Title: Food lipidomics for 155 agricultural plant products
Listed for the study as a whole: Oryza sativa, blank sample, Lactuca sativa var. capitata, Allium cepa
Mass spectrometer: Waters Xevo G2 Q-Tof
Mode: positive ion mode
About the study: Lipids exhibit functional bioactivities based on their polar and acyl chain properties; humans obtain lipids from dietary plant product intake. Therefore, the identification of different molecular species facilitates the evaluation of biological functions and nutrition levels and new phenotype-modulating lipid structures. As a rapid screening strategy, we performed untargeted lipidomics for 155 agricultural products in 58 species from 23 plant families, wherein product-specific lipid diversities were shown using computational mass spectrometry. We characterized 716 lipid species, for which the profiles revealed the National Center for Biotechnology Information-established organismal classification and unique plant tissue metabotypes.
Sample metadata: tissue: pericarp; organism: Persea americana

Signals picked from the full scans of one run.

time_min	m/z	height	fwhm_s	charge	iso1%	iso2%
11.54	371.108	5.4e2	2	-	-	-
11.54	400.354	5.0e2	3	-	-	-
11.55	850.777	7.9e2	3	-	-	-
11.55	1069.983	5.1e2	3	-	-	-
11.55	1195.115	5.7e2	4	1	33	-
11.55	338.344	5.2e2	5	-	-	-
11.56	822.753	6.6e2	2	1	60	-
11.56	450.354	7.5e2	4	-	-	-
11.56	142.938	6.3e2	9	-	-	-
11.57	449.337	9.2e2	4	-	-	-
11.57	171.148	8.9e2	4	-	-	-
11.57	102.092	6.6e2	6	-	-	-
11.57	195.125	6.4e2	5	-	-	-
11.57	226.181	6.0e2	4	-	-	-
11.57	433.333	5.6e2	4	-	-	-
11.57	371.104	5.0e2	2	-	-	-
11.58	1193.099	1.5e3	3	1	61	-
11.58	876.795	6.9e2	4	-	-	-
11.58	850.758	6.7e2	3	-	-	-
11.58	964.933	6.4e2	4	1	74	60
11.59	111.090	7.5e2	2	-	-	-
11.59	485.427	5.9e2	2	-	-	-
11.59	504.315	7.9e2	2	-	-	-
11.59	128.109	6.9e2	7	-	-	-
11.59	421.327	4.6e2	3	-	-	-
11.59	413.260	4.6e2	3	-	-	-
11.60	142.121	5.4e2	2	-	-	-
11.60	371.316	5.4e2	6	-	-	-
11.60	517.292	7.3e2	2	-	-	-
11.60	142.934	6.5e2	2	-	-	-
11.60	965.916	5.7e2	2	-	-	-
11.60	876.815	4.9e2	2	-	-	-
11.61	114.092	1.8e3	12	-	-	-
11.61	1195.157	5.3e2	2	-	-	-
11.61	228.196	2.4e3	48	-	-	-
11.61	1028.978	6.5e2	4	-	-	-
11.61	1007.888	5.1e2	2	-	-	-
11.62	1031.968	1.3e3	4	1	74	-
11.62	996.903	6.9e2	2	-	-	-
11.62	251.189	5.0e2	2	-	-	-
11.62	427.377	1.4e3	10	-	-	-
11.62	1028.949	6.2e2	1	-	-	-
11.62	164.922	4.6e2	4	-	-	-
11.63	992.967	1.2e3	3	-	-	-
11.63	441.295	8.1e2	4	-	-	-
11.63	877.812	7.6e2	7	-	-	-
11.63	433.319	7.2e2	2	-	-	-
11.63	878.800	6.0e2	2	-	-	-
11.63	167.036	5.4e2	1	-	-	-
11.63	876.806	6.7e2	2	-	-	-
11.63	128.110	5.5e2	7	-	-	-
11.63	902.818	4.7e2	3	-	-	-
11.64	149.024	1.2e3	3	-	-	-
11.64	1059.977	7.5e2	6	-	-	-
11.64	1006.892	5.7e2	2	-	-	-
11.64	226.182	5.4e2	4	-	-	-
11.64	993.986	4.4e2	3	-	-	-
11.64	823.745	4.4e2	2	-	-	-
11.64	190.959	1.3e3	4	-	-	-
11.64	477.374	1.0e3	2	-	-	-
11.64	850.779	7.3e2	5	-	-	-
11.65	188.955	1.3e3	7	-	-	-
11.65	1021.919	1.2e3	7	-	-	-
11.65	1060.008	7.2e2	3	1	50	-
11.65	993.932	5.8e2	2	-	-	-
11.65	1031.989	5.6e2	3	-	-	-
11.65	127.112	4.7e2	5	-	-	-
11.65	244.193	4.5e2	9	-	-	-
11.65	1058.987	1.9e3	7	-	-	-
11.65	450.350	8.9e2	2	-	-	-
11.65	995.898	8.9e2	2	-	-	-
11.65	848.767	6.2e2	3	-	-	-
11.66	1031.944	1.1e3	3	-	-	-
11.66	876.791	5.0e2	4	-	-	-
11.66	166.959	4.8e2	2	-	-	-
11.66	1006.909	9.6e2	5	1	62	-
11.66	1019.948	7.9e2	5	-	-	-
11.67	392.290	1.4e3	5	-	-	-
11.67	139.042	5.8e2	4	-	-	-
11.68	421.322	6.4e2	3	-	-	-
11.70	171.150	9.5e2	7	-	-	-
11.70	1057.986	1.5e3	7	-	-	-
11.70	149.023	8.3e2	4	-	-	-
11.70	478.390	7.1e2	2	-	-	-
11.70	1006.933	7.1e2	1	-	-	-
11.71	1022.902	1.0e3	5	-	-	-
11.71	1196.129	2.4e3	7	-	-	-
11.71	427.379	1.1e3	4	-	-	-
11.71	171.126	5.6e2	2	-	-	-
11.71	445.118	5.3e2	2	-	-	-
11.72	400.348	8.4e2	4	-	-	-
11.72	876.808	8.2e2	5	-	-	-
11.72	477.376	6.1e2	3	-	-	-
11.72	848.775	4.9e2	3	-	-	-
11.72	142.941	4.9e2	7	-	-	-
11.72	504.333	4.7e2	2	-	-	-
11.73	519.288	9.2e2	2	-	-	-
11.73	485.425	4.7e2	6	-	-	-
11.73	142.124	4.3e2	7	-	-	-
11.73	279.154	6.3e2	2	-	-	-
